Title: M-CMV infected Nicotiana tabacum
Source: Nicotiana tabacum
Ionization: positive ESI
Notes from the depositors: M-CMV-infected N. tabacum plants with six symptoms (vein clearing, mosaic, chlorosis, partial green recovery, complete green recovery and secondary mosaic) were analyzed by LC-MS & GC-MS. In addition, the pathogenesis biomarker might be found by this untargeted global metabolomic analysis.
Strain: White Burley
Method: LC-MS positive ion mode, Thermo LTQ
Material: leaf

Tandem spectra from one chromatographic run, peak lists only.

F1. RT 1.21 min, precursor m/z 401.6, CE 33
[163.0(34),209.9(46),301.1(100),304.9(30),309.5(26),312.2(25),340.5(26),358.0(30),377.0(30),382.0(49),382.8(63),384.1(80),384.9(41),392.5(32)]

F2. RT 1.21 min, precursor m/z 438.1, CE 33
[394.0(100)]

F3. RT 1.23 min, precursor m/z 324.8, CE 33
[96.8(3),133.1(4),163.1(68),164.4(5),278.2(4),280.1(4),288.5(14),291.4(9),292.1(100),293.1(10),305.2(4),305.9(37),306.6(15),307.3(17)]

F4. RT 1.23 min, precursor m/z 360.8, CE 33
[147.1(15),156.2(8),157.1(9),163.2(100),168.6(16),186.2(10),271.2(10),287.0(12),307.0(14),318.0(15),324.7(49),329.3(13),342.5(44),343.3(36)]

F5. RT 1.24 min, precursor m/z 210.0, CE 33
[174.8(6),193.0(100)]

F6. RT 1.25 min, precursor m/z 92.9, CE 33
[56.9(2),64.2(3),73.9(1),75.1(4),82.9(12),93.0(100)]

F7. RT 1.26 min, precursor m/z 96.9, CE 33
[68.6(1),96.9(100)]

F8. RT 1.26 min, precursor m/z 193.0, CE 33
[146.9(6),174.9(100)]

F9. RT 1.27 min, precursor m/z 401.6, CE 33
[205.1(49),209.9(100),223.1(28),252.3(23),277.1(37),285.5(27),336.9(27),346.8(31),367.1(32),382.6(66),384.5(84),385.5(19),386.3(32),392.2(24)]

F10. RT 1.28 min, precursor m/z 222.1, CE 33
[112.8(9),169.1(10),186.8(100),203.9(12),204.9(16)]

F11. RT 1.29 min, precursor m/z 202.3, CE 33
[61.9(7),101.9(100),102.9(3),146.0(10)]

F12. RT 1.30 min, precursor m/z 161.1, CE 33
[73.9(1),86.9(1),100.0(1),118.0(12),118.9(1),125.0(1),130.1(1),133.1(1),142.0(1),142.9(3),144.0(1),146.0(1),159.2(1),161.1(100)]

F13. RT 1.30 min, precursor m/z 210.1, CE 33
[175.0(5),192.9(100)]

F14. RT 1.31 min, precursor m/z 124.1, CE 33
[106.9(100),124.0(5)]

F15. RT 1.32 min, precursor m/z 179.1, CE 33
[120.1(4),130.0(7),132.0(100),133.1(10),148.0(10),161.0(6),162.1(6)]

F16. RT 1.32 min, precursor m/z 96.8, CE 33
[95.9(40),97.0(100)]

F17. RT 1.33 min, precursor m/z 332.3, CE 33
[152.0(6),161.1(5),170.0(7),314.3(100),315.4(12)]

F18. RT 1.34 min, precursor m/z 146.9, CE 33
[71.8(4),73.9(16),74.9(3),99.9(7),100.9(10),105.0(3),105.9(36),115.0(10),118.1(8),118.9(16),127.9(57),128.9(88),129.9(100),147.0(47)]

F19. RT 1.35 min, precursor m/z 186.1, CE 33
[140.0(20),168.0(4),169.0(100)]

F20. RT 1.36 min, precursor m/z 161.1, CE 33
[106.0(5),107.0(28),132.0(7),143.3(5),144.0(100),161.1(35)]

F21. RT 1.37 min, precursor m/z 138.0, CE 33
[121.0(100)]

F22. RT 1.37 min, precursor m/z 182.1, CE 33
[134.0(5),135.9(24),165.0(100)]

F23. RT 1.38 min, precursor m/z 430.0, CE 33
[140.2(5),169.0(12),186.0(100)]

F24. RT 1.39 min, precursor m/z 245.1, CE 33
[112.9(100)]

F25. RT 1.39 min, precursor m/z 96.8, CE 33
[95.9(32),97.0(100)]

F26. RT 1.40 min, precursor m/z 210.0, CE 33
[175.0(6),177.9(6),193.0(100)]

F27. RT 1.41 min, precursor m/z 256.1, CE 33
[238.9(100)]

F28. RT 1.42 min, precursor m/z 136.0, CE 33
[89.0(7),119.0(100),136.0(19)]

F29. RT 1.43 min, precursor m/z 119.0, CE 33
[71.9(9),100.9(100),119.0(10)]

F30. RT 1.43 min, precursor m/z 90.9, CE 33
[61.8(4),90.8(100)]

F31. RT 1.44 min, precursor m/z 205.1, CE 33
[168.9(4),169.9(13),186.1(22),187.2(56),188.0(100)]

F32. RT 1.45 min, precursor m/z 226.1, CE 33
[163.0(10),208.9(100)]

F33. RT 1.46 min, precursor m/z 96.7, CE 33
[95.8(39),97.0(100)]

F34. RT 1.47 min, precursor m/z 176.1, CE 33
[129.9(100)]

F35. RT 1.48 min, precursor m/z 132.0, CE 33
[86.0(100)]

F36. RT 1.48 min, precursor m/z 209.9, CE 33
[174.9(8),178.0(11),192.9(100)]

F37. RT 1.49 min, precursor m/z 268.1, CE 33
[135.9(100)]

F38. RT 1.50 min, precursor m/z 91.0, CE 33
[61.8(4),63.0(1),71.9(1),72.9(2),73.9(1),90.8(100)]

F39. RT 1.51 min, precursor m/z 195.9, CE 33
[163.0(18),163.8(100),168.1(3),177.1(7),178.0(8),179.1(15),181.7(5)]

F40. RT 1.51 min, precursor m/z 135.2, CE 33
[88.9(100),135.0(5)]

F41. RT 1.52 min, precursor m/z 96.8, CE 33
[95.9(82),97.0(100)]

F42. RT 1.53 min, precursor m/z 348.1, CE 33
[119.0(4),135.9(100),137.0(5),268.0(5),330.1(32),331.2(4)]

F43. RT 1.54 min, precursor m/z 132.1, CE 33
[85.9(100),131.9(5)]

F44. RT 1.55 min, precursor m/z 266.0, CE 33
[135.0(6),176.0(49),188.0(4),190.1(46),208.9(6),219.1(6),220.0(17),221.0(5),233.8(100),247.2(10),248.1(23),251.0(15),252.2(26),257.3(4)]

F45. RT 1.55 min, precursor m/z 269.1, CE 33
[89.0(6),135.0(100),136.0(4),136.9(14),250.6(7),251.3(11)]

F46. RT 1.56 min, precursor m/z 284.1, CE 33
[152.0(100)]

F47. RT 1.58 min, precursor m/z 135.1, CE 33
[89.0(100),135.0(5)]

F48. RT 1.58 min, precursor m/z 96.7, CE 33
[69.0(1),97.0(100)]

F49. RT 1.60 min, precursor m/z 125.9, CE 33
[108.9(100),125.9(8)]

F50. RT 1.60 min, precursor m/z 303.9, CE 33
[133.0(5),199.1(24),285.2(49),286.1(17),286.8(100)]

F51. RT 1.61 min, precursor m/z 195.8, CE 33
[163.2(40),163.9(100),177.0(8),177.9(8),179.0(5),181.6(7)]

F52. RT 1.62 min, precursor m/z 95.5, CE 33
[94.9(100),95.9(80)]

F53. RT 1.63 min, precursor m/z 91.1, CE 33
[89.9(100),90.9(36)]

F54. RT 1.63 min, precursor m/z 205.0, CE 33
[149.1(6),158.0(24),160.0(4),168.9(8),170.0(27),175.1(3),186.1(50),187.1(100),188.1(8),195.9(4)]

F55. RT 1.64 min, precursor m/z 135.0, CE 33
[89.1(100),135.0(12)]

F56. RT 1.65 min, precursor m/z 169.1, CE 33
[123.0(25),141.0(4),152.0(100)]

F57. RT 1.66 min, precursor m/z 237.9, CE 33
[71.9(31),129.1(4),130.0(4),147.1(17),185.0(52),186.1(5),213.0(100),214.1(17),220.2(4),221.1(4),226.3(8),228.7(4)]

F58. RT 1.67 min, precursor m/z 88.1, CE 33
[70.9(1),87.9(100)]

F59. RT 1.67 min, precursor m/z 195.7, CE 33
[163.1(35),164.0(100),177.0(9),178.0(7),179.0(6),181.7(6)]

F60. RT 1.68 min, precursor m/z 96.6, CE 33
[68.9(1),96.9(100)]

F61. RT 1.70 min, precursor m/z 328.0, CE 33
[131.0(20),149.0(100),292.1(9),292.9(29),309.6(5),310.3(10),310.9(19)]

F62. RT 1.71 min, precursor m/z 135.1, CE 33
[88.9(100),135.1(13)]

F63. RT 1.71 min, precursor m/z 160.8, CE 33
[87.0(5),88.0(36),105.9(9),106.9(25),118.1(5),127.9(6),128.8(7),130.0(5),131.9(12),133.0(7),142.0(14),142.9(30),144.0(100),161.0(15)]

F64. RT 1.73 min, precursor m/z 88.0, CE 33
[71.0(1),87.9(100)]

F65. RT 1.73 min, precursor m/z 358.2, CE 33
[145.0(4),162.9(11),208.8(31),259.0(23),277.1(6),294.9(100),304.9(7),340.9(15)]

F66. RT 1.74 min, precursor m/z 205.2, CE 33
[87.9(8),149.1(4),164.2(7),169.0(7),170.1(31),173.1(6),174.1(44),175.1(55),176.1(9),177.0(5),185.9(44),187.0(100),188.1(12)]

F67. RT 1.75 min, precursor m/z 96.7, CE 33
[55.0(1),68.9(1),96.9(100)]

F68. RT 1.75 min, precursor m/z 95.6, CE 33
[62.9(1),66.9(1),67.9(1),95.8(100)]

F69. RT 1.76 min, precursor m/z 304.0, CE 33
[199.1(18),228.1(5),285.3(4),286.9(100)]

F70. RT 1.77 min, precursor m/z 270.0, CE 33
[253.0(100)]

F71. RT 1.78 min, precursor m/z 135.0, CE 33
[88.9(100),135.0(16)]

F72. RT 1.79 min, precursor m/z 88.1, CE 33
[71.0(1),88.0(100)]

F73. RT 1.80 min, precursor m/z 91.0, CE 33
[61.9(2),90.8(100)]

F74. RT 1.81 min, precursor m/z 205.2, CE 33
[149.0(4),169.1(10),170.0(28),174.0(3),185.9(34),187.0(100),188.0(6)]

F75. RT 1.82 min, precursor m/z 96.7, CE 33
[54.9(1),68.9(1),96.9(100)]

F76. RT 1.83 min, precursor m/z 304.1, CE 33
[171.0(5),199.0(21),220.2(3),228.0(3),258.0(5),286.2(13),286.8(100)]

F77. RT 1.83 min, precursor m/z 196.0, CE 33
[163.1(15),163.9(100),177.2(5),178.1(6),181.8(5)]

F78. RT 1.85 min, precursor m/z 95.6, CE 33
[94.8(100),95.9(84)]

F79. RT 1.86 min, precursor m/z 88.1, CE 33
[87.0(6),88.0(100)]

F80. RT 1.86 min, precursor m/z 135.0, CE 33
[88.0(3),88.9(100),135.2(24)]

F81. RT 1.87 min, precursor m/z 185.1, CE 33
[133.9(100),165.9(3),166.9(9),167.9(4)]

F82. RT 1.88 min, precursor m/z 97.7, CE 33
[55.0(2),68.8(2),97.9(100)]

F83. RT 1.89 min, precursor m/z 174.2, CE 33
[126.1(8),127.0(47),128.0(100),156.0(4),157.0(4)]

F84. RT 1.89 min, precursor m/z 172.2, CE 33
[123.9(3),125.1(30),126.0(100),127.0(85),154.0(4),154.9(6),156.1(4)]

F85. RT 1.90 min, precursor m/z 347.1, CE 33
[127.0(4),128.2(5),172.1(5),173.0(79),174.0(100),175.1(4)]

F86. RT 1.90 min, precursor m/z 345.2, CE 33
[126.0(5),127.0(5),128.1(4),171.1(38),172.2(100),173.1(95),174.1(71)]

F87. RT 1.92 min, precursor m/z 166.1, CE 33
[119.9(100),148.9(4)]

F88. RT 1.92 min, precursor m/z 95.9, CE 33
[66.9(1),69.0(1),95.9(100)]

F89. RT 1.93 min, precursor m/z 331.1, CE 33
[120.0(8),165.9(100)]

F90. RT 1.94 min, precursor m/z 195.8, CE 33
[162.9(13),163.9(100),177.1(6),178.1(7),179.1(4),181.7(6)]

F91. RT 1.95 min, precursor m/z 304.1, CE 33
[199.1(24),286.2(25),287.0(100)]
